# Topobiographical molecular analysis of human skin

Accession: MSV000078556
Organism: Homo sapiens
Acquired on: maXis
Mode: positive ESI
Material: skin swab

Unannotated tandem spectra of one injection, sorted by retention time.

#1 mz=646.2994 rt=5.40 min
105.034 4;
149.060 37;
315.123 23;
316.126 5;
332.150 6;
333.149 3;
337.105 100

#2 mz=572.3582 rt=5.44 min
119.087 6;
120.955 26;
124.083 6;
133.083 7;
177.108 7;
247.141 8;
272.200 6;
289.143 100;
290.145 11;
291.146 17;
303.245 6;
307.156 18;
330.199 6;
369.235 5

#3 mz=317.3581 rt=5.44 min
105.032 32;
106.034 9;
120.091 8;
121.102 5;
149.059 100;
150.062 26;
161.099 5;
231.129 5

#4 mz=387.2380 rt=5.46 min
145.068 8;
161.097 8;
173.095 16;
191.106 100;
192.115 7;
237.149 31;
238.155 17;
246.145 8;
305.107 9;
323.121 19;
341.128 20;
371.186 35;
371.239 9;
372.187 15

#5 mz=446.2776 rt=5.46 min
107.048 28;
113.963 12;
135.080 49;
161.095 11;
173.093 12;
191.108 55;
192.110 10;
193.114 12;
237.148 100;
238.154 18;
345.162 10;
382.156 14;
400.130 9;
402.113 12

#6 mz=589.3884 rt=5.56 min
149.132 14;
209.174 9;
227.126 13;
283.176 10;
289.144 100;
290.148 21;
307.157 8;
311.127 15;
401.227 8;
415.240 8;
451.241 9;
538.353 8;
569.316 13;
570.620 8

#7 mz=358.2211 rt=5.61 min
105.031 14;
107.049 8;
123.064 6;
128.065 6;
129.070 8;
135.079 11;
161.094 16;
163.077 49;
182.071 6;
191.106 100;
192.110 17;
197.059 6;
226.218 10;
283.216 6

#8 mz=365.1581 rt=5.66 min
146.081 22;
155.107 19;
205.119 19;
243.089 18;
295.236 21;
321.167 18;
323.115 20;
348.252 22;
359.144 18;
363.061 23;
363.158 100

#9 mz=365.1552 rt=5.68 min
107.084 80;
125.092 88;
139.116 100;
163.076 88;
197.034 92;
215.045 80;
233.076 88;
260.090 92;
277.176 76;
321.149 80;
347.117 84;
363.157 68;
363.247 72

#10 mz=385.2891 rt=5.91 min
141.089 51;
161.152 31;
175.151 32;
177.114 26;
182.117 100;
199.124 28;
209.151 28;
226.210 32;
254.236 31;
258.241 30;
293.210 27;
303.179 31;
341.896 30;
366.285 28

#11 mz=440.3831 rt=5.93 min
133.086 49;
141.164 6;
177.113 27;
185.194 8;
221.139 13;
229.217 19;
230.218 9;
273.244 8;
283.174 40;
284.176 7;
355.141 5;
423.332 100;
423.395 5;
424.333 31

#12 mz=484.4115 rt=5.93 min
117.089 8;
133.086 15;
141.162 8;
177.113 26;
185.190 23;
221.138 11;
229.212 18;
273.244 8;
309.197 8;
327.199 32;
328.205 14;
467.358 100;
468.364 39;
469.363 10

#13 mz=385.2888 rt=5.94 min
117.093 8;
138.088 44;
139.092 9;
151.095 7;
179.000 7;
189.007 7;
196.095 100;
197.096 15;
214.111 9;
219.111 10;
222.194 7;
287.060 7;
346.370 8;
383.195 7

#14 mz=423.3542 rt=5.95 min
99.052 8;
107.080 8;
109.060 7;
110.103 7;
133.088 18;
141.162 7;
160.130 12;
163.150 7;
229.210 7;
239.146 7;
283.174 11;
322.310 100;
323.317 23;
395.145 7

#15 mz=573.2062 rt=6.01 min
97.103 68;
191.148 57;
227.198 100;
243.892 68;
291.201 57;
331.173 57;
352.240 68;
399.249 54;
407.202 73;
422.133 54;
538.639 54;
552.290 54;
556.410 73;
571.377 81

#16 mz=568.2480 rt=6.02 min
105.032 26;
106.034 9;
124.078 9;
149.059 100;
150.064 15;
193.087 54;
194.086 17;
201.807 12;
341.103 63;
342.108 17;
383.239 10;
466.216 10;
523.102 9;
551.182 13

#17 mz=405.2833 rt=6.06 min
133.067 28;
135.084 35;
163.073 100;
165.088 30;
209.125 32;
260.847 35;
272.155 38;
278.150 34;
299.129 28;
311.878 28;
365.139 87;
366.141 30;
389.278 30;
402.217 31

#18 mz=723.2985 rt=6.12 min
109.098 5;
161.099 5;
240.178 6;
365.138 13;
380.103 6;
381.110 100;
382.114 23;
383.110 14;
414.201 5;
427.160 5;
525.715 6;
531.534 6;
650.400 6;
719.386 6

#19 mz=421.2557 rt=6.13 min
106.042 31;
183.098 31;
221.120 35;
245.033 32;
248.111 40;
265.084 32;
282.273 35;
315.265 31;
321.142 100;
322.149 21;
365.139 27;
367.271 40;
370.234 24;
391.175 32

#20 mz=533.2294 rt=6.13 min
105.033 16;
160.991 8;
163.076 19;
277.077 12;
362.128 100;
363.132 14;
370.087 10;
399.113 16;
399.154 8;
400.114 8;
439.143 8;
503.140 24;
504.143 21;
529.328 8

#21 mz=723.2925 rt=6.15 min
105.033 6;
171.099 7;
173.162 6;
195.950 8;
221.144 6;
227.198 6;
347.744 8;
379.234 6;
381.110 100;
382.115 13;
383.111 18;
385.225 7;
405.319 6;
717.122 7

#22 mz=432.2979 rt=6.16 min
105.031 9;
107.048 24;
131.107 11;
133.067 10;
135.079 15;
141.000 8;
186.854 10;
191.105 96;
192.111 29;
257.161 10;
265.178 100;
266.178 26;
353.185 10;
430.390 11

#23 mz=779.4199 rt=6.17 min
175.138 10;
201.169 8;
255.237 8;
303.134 9;
307.679 9;
365.135 100;
366.139 38;
393.810 8;
425.994 8;
442.152 8;
571.347 9;
604.359 9;
705.102 9;
771.461 10

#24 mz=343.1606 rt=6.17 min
105.034 45;
106.041 11;
109.104 6;
118.976 5;
163.076 100;
164.079 15;
204.140 6;
241.235 6;
309.247 5;
327.178 5;
341.270 5

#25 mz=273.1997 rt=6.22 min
128.059 20;
129.070 33;
137.102 19;
155.080 25;
157.100 22;
169.104 26;
182.107 27;
197.132 39;
210.100 29;
221.123 19;
225.125 60;
253.211 24;
255.176 100;
256.177 41

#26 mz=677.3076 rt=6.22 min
102.063 5;
105.033 5;
154.005 5;
203.105 4;
227.129 5;
259.123 5;
297.244 6;
319.914 5;
335.131 10;
365.137 100;
366.140 14;
367.142 7;
452.179 5;
591.162 5

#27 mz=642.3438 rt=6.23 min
91.055 9;
92.056 11;
137.132 7;
149.024 24;
178.081 6;
205.087 18;
255.237 9;
283.262 9;
313.142 73;
314.148 36;
319.960 6;
330.168 11;
335.126 100;
488.679 6

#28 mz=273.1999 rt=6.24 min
129.072 22;
138.970 19;
142.967 19;
157.097 19;
168.939 17;
170.109 18;
182.108 18;
195.082 19;
197.132 54;
198.135 17;
210.104 29;
225.128 46;
255.173 100;
256.178 40

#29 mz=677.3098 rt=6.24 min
124.080 4;
159.102 4;
163.028 5;
248.187 4;
268.139 4;
297.248 4;
337.118 7;
365.136 100;
366.138 16;
367.141 12;
371.175 4;
499.115 4;
500.319 4;
674.510 9

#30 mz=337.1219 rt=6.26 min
151.095 29;
179.994 42;
257.139 38;
293.128 37;
296.168 31;
322.119 40;
335.122 100;
335.185 40

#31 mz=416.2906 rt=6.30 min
141.112 3;
151.096 31;
319.284 100;
320.288 25;
321.292 4;
336.318 3

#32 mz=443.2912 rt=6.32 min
107.070 16;
133.087 10;
135.086 11;
177.110 18;
195.123 45;
217.194 9;
257.249 12;
258.244 9;
275.256 8;
362.906 9;
363.311 100;
364.314 36;
425.302 8;
443.296 79

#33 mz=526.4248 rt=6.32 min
99.120 5;
165.093 5;
177.113 7;
191.057 5;
193.223 6;
226.165 5;
227.200 100;
228.206 14;
288.186 6;
333.700 6;
505.277 5;
509.368 44;
510.371 21;
511.386 7

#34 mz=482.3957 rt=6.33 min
109.100 4;
141.117 7;
144.079 4;
188.104 4;
227.200 100;
227.282 4;
228.203 19;
229.201 5;
243.168 3;
298.146 4;
401.263 11;
405.275 4;
465.343 20;
467.363 4

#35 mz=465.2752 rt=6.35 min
117.071 7;
133.086 8;
199.121 7;
227.199 12;
231.201 9;
233.173 10;
257.248 8;
301.168 8;
335.303 7;
364.311 9;
385.293 100;
386.293 44;
451.361 12;
463.300 8

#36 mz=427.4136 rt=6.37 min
121.066 12;
131.084 7;
175.095 7;
201.124 8;
201.169 7;
239.151 12;
253.182 8;
322.261 8;
324.325 100;
325.326 20;
367.118 8;
384.106 7;
407.341 8;
408.307 10

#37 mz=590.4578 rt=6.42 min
105.069 15;
131.070 12;
133.086 16;
149.131 12;
177.114 27;
210.114 12;
221.141 16;
227.120 11;
292.241 13;
447.262 22;
485.344 13;
573.401 100;
574.400 24;
575.405 16

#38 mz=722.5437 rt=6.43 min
175.095 28;
264.918 27;
279.238 27;
283.271 31;
359.720 27;
371.226 30;
620.704 31;
621.422 32;
643.325 30;
653.877 32;
656.620 27;
704.057 27;
705.487 100;
706.494 28

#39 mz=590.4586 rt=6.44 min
107.086 7;
120.091 7;
131.084 8;
133.083 8;
177.110 16;
221.136 13;
255.157 8;
266.167 6;
283.173 7;
291.232 8;
447.257 14;
573.398 100;
574.398 22;
575.408 12

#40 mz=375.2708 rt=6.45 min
102.045 50;
105.033 48;
154.934 45;
177.119 43;
233.152 43;
300.061 45;
331.224 52;
334.147 43;
351.152 43;
361.298 48;
369.168 100;
370.164 34;
373.167 48;
373.268 30

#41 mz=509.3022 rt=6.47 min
100.044 5;
107.969 4;
173.104 4;
234.965 5;
327.193 7;
410.339 6;
429.317 88;
430.322 19;
452.783 5;
476.307 5;
495.389 7;
506.313 6;
506.743 5;
507.328 100

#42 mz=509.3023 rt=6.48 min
131.073 4;
133.086 8;
255.128 5;
287.185 4;
291.218 5;
308.810 4;
314.794 5;
407.332 9;
417.249 4;
429.320 100;
430.324 15;
495.388 5;
506.394 4;
507.326 72

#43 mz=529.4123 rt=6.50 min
87.047 14;
133.087 22;
144.072 15;
196.142 16;
274.179 15;
298.675 15;
428.264 19;
428.762 23;
451.301 19;
520.870 100;
521.372 63;
521.876 16;
526.431 17;
527.241 15

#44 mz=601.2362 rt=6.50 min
105.030 85;
133.086 70;
177.114 88;
228.194 61;
233.076 58;
236.082 58;
239.143 58;
258.243 70;
285.771 100;
349.187 64;
392.895 85;
417.022 61;
429.324 61;
599.353 97

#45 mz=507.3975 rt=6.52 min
133.085 11;
221.139 10;
232.127 10;
301.272 13;
407.336 13;
414.752 16;
424.367 25;
429.319 65;
498.855 100;
499.356 59;
499.861 21;
500.360 11;
502.335 11;
505.868 10

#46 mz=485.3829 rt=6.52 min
133.086 8;
177.111 7;
301.277 6;
384.242 7;
392.744 9;
393.246 8;
407.334 26;
408.335 11;
476.840 100;
477.347 39;
477.846 12;
479.318 36;
479.824 10;
483.403 10

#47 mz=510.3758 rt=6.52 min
377.210 20;
379.774 30;
415.261 21;
429.322 100;
430.324 28;
431.328 22;
498.857 56;
499.362 41;
499.856 41;
501.336 53;
501.842 22;
507.367 61;
507.870 65;
508.329 52

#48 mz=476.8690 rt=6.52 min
133.086 59;
199.127 26;
221.134 35;
243.152 48;
257.249 52;
292.230 30;
309.194 34;
369.725 29;
384.236 67;
395.223 42;
443.371 31;
468.327 100;
474.349 38;
475.305 40

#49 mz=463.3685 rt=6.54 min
133.084 10;
177.109 6;
301.271 6;
362.223 7;
370.739 7;
373.216 8;
446.311 11;
454.830 100;
455.330 81;
455.827 12;
457.305 36;
457.804 18;
458.307 6;
461.838 6

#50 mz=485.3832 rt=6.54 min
102.071 11;
167.956 12;
392.750 14;
395.225 12;
407.345 14;
465.377 11;
476.841 100;
477.347 36;
479.319 34;
479.811 26;
480.316 14;
482.404 18;
482.796 11;
483.403 13

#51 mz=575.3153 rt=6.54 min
105.035 67;
133.086 59;
149.096 64;
177.111 64;
199.096 77;
207.138 100;
224.164 59;
306.675 59;
310.213 59;
455.331 67;
471.323 95;
495.338 67;
496.419 62;
566.358 62

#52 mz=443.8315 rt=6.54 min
177.112 13;
210.114 20;
221.139 21;
340.199 17;
348.723 13;
432.814 43;
433.315 53;
433.819 18;
435.293 100;
435.795 37;
436.296 15;
441.329 33;
441.831 24;
442.327 14

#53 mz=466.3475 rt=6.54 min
133.085 23;
221.137 20;
257.245 18;
451.366 31;
454.829 53;
455.332 38;
455.832 39;
456.333 24;
457.307 100;
457.813 64;
458.310 24;
463.310 18;
463.342 37;
463.839 24

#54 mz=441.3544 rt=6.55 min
133.086 11;
188.102 11;
210.118 12;
243.148 12;
340.211 20;
348.722 18;
351.201 11;
424.303 11;
432.816 100;
433.318 32;
433.817 21;
434.317 8;
435.293 60;
435.796 15

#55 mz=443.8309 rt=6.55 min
199.127 17;
221.137 11;
265.159 11;
298.167 13;
340.208 12;
351.200 22;
432.817 84;
433.318 67;
433.816 16;
435.293 100;
435.795 52;
441.330 26;
441.832 37;
442.329 12

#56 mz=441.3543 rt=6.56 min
133.086 19;
243.168 15;
254.136 14;
333.183 18;
351.201 14;
351.698 17;
422.356 13;
424.306 13;
432.815 100;
433.318 60;
433.819 19;
434.324 15;
435.296 31;
435.795 36

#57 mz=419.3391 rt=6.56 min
133.087 14;
177.111 14;
232.130 17;
257.243 13;
276.162 22;
318.198 24;
329.185 36;
377.218 12;
402.295 11;
410.801 100;
411.305 71;
411.805 30;
413.283 75;
413.782 51

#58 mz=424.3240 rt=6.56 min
133.086 20;
221.138 30;
232.131 23;
239.144 22;
329.187 42;
329.686 24;
340.212 34;
407.339 19;
413.281 100;
413.780 99;
414.276 23;
421.789 65;
422.300 42;
422.793 31

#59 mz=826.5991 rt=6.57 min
178.118 38;
270.981 34;
271.155 32;
283.167 34;
371.167 32;
383.230 30;
402.267 30;
477.383 36;
575.279 36;
796.308 32;
806.583 47;
808.512 34;
822.601 100;
823.603 63

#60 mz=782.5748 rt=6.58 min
101.059 39;
117.088 35;
283.260 44;
284.262 58;
315.170 37;
325.051 35;
350.184 35;
371.804 35;
408.042 42;
645.784 47;
744.760 39;
778.479 63;
778.585 55;
779.585 100

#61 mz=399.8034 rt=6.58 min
177.113 29;
188.116 31;
232.133 33;
276.158 30;
296.186 88;
307.175 54;
347.140 31;
377.233 33;
380.297 29;
389.789 36;
391.263 100;
391.771 66;
397.269 48;
398.285 47

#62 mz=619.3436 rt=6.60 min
105.010 34;
142.937 60;
202.120 36;
221.080 40;
239.088 52;
283.264 66;
317.305 36;
339.251 40;
499.357 100;
500.370 41;
539.420 51;
540.383 40;
615.478 44;
616.498 71

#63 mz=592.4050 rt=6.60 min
133.082 19;
149.096 24;
175.135 9;
189.124 13;
283.261 19;
338.111 15;
486.058 9;
495.391 36;
496.393 19;
512.416 100;
513.422 47;
514.428 9;
517.374 34;
527.412 9

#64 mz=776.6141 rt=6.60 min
115.086 61;
133.084 94;
224.116 86;
241.137 83;
283.183 64;
283.271 78;
349.972 69;
353.223 64;
380.848 64;
736.665 72;
759.538 75;
760.544 100;
774.445 75;
774.811 64

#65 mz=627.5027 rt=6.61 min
133.086 100;
134.090 19;
161.117 11;
169.193 17;
177.112 84;
213.220 22;
221.137 44;
257.246 56;
265.166 20;
301.272 39;
309.190 24;
353.220 13;
459.280 30;
583.440 13

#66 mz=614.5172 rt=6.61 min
102.067 26;
117.092 43;
173.154 100;
174.157 26;
189.043 37;
226.156 26;
231.197 67;
283.264 42;
337.101 38;
415.258 48;
597.458 99;
598.351 27;
598.454 48;
612.022 26

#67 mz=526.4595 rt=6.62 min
131.070 9;
133.083 15;
161.137 8;
166.127 9;
177.112 13;
184.206 8;
221.134 14;
249.185 9;
315.293 18;
428.262 10;
447.300 8;
479.210 9;
509.402 100;
510.403 12

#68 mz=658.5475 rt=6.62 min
102.065 12;
133.084 18;
145.014 19;
251.076 15;
264.838 13;
283.260 19;
339.789 14;
375.196 15;
543.388 25;
561.397 100;
562.402 47;
605.420 15;
641.485 56;
642.485 23

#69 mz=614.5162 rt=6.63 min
116.118 20;
117.093 28;
173.155 72;
174.156 18;
177.112 31;
193.080 14;
231.196 59;
265.165 18;
283.260 15;
371.231 15;
407.300 16;
539.404 15;
597.458 100;
598.462 46

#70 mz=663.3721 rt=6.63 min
133.085 58;
200.130 25;
221.139 39;
239.085 32;
264.925 25;
265.102 32;
283.263 100;
284.265 46;
288.155 27;
543.384 72;
544.386 40;
583.444 78;
584.437 32;
660.510 41

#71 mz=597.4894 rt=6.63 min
115.111 6;
117.089 6;
133.086 17;
173.154 14;
177.113 10;
221.139 7;
231.194 5;
257.248 18;
265.166 8;
301.273 7;
397.242 5;
415.252 10;
583.440 100;
584.443 20

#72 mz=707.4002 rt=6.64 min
142.936 25;
239.085 38;
283.264 41;
287.146 22;
352.692 18;
365.135 29;
543.373 22;
587.416 100;
588.410 35;
606.425 18;
690.837 18;
691.401 18;
703.551 18;
705.599 18

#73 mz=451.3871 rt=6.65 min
113.134 11;
133.084 100;
134.087 15;
169.203 14;
177.112 49;
213.220 18;
221.135 13;
232.124 11;
257.247 38;
258.247 18;
283.176 54;
301.271 30;
351.202 12;
355.284 12

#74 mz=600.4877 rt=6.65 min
133.085 36;
173.153 43;
174.156 34;
177.113 60;
213.222 23;
221.134 29;
257.245 29;
265.159 22;
283.264 41;
301.270 26;
415.253 34;
583.443 100;
584.444 49;
594.431 23

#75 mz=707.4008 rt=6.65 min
133.084 23;
177.110 21;
239.093 23;
257.247 21;
267.159 21;
283.264 38;
365.128 30;
587.414 100;
588.415 40;
606.427 25;
607.422 27;
627.469 26;
697.440 42;
703.543 28

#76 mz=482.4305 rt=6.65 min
111.079 10;
133.085 15;
147.101 8;
177.108 11;
195.123 9;
271.257 17;
283.174 32;
284.184 9;
309.198 10;
317.684 9;
427.283 8;
465.379 100;
466.380 33;
467.379 22

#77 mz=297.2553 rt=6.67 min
95.084 61;
109.100 67;
125.092 61;
131.985 64;
135.040 58;
181.033 73;
218.068 85;
219.205 58;
239.242 91;
253.250 61;
254.163 61;
257.243 100;
279.222 64;
282.186 58

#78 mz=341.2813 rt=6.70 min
105.035 21;
123.112 15;
133.090 14;
151.107 16;
157.092 14;
163.075 100;
163.124 14;
193.149 15;
219.002 13;
305.250 14;
308.293 13;
321.227 16;
325.144 14;
339.105 12

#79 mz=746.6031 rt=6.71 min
175.095 27;
265.165 63;
283.263 100;
284.264 48;
353.084 28;
353.219 26;
415.387 26;
485.316 52;
547.338 26;
729.531 47;
730.542 35;
739.992 40;
741.468 33;
743.105 30

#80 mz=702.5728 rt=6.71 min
117.093 41;
133.086 70;
283.261 87;
284.266 50;
327.212 43;
371.229 40;
419.926 37;
503.308 56;
588.353 37;
605.684 39;
669.069 40;
685.507 100;
686.507 77;
698.908 40

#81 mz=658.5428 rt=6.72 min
133.086 55;
221.137 26;
239.231 27;
265.173 26;
283.263 98;
284.268 27;
353.220 27;
459.272 38;
481.271 30;
581.831 18;
641.487 100;
642.492 17;
656.055 22;
656.718 23

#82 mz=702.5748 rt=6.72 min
133.086 80;
175.131 25;
177.110 52;
283.262 68;
284.263 31;
292.172 31;
503.306 28;
675.063 26;
685.505 100;
686.503 31;
694.966 32;
695.472 33;
695.952 31;
700.747 41

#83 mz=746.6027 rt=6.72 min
177.111 28;
199.124 39;
283.263 100;
311.285 27;
476.297 28;
729.541 63;
730.539 25;
738.980 39;
739.487 33;
740.001 27;
741.948 34;
742.476 39;
744.108 31;
744.394 27

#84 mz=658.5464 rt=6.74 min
117.091 17;
133.084 70;
177.111 54;
271.260 16;
283.262 100;
284.269 17;
309.193 20;
459.288 26;
641.477 89;
642.484 27;
656.056 18;
656.380 22;
656.438 30;
656.722 23

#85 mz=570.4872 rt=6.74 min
123.112 10;
133.084 18;
177.110 22;
221.140 17;
255.230 32;
256.239 14;
283.261 45;
284.265 14;
309.193 13;
315.290 14;
371.225 37;
553.430 100;
554.432 26;
568.020 14

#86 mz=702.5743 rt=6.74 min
177.114 28;
283.263 100;
503.306 42;
559.659 26;
596.375 27;
596.971 31;
683.722 27;
685.508 48;
686.488 27;
686.948 34;
694.954 36;
697.443 30;
697.967 36;
700.411 40

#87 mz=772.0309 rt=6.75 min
133.084 17;
283.262 100;
284.268 39;
393.208 11;
437.230 15;
525.284 20;
657.007 11;
752.489 15;
759.749 11;
761.008 20;
763.756 12;
769.507 83;
770.012 65;
770.517 40

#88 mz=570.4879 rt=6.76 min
133.086 32;
177.113 26;
221.136 14;
255.231 12;
265.161 9;
283.260 28;
284.264 11;
289.163 10;
371.227 39;
372.230 11;
553.431 100;
554.435 26;
555.435 9;
568.334 19

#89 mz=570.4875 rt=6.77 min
125.133 10;
133.087 9;
177.112 31;
178.116 13;
283.264 26;
307.139 9;
315.290 12;
327.199 18;
371.227 55;
372.229 12;
437.225 9;
553.430 100;
554.434 41;
568.000 13

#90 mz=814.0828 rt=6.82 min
133.085 15;
155.069 5;
177.110 5;
243.122 5;
255.232 11;
283.262 100;
284.267 24;
349.181 4;
437.231 7;
525.289 6;
569.314 6;
805.024 5;
805.526 6;
812.523 5

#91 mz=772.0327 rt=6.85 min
133.085 10;
177.111 5;
255.231 9;
283.264 100;
284.268 14;
285.269 6;
375.201 5;
437.242 6;
481.262 5;
760.990 6;
762.006 8;
769.512 52;
770.014 39;
770.516 15
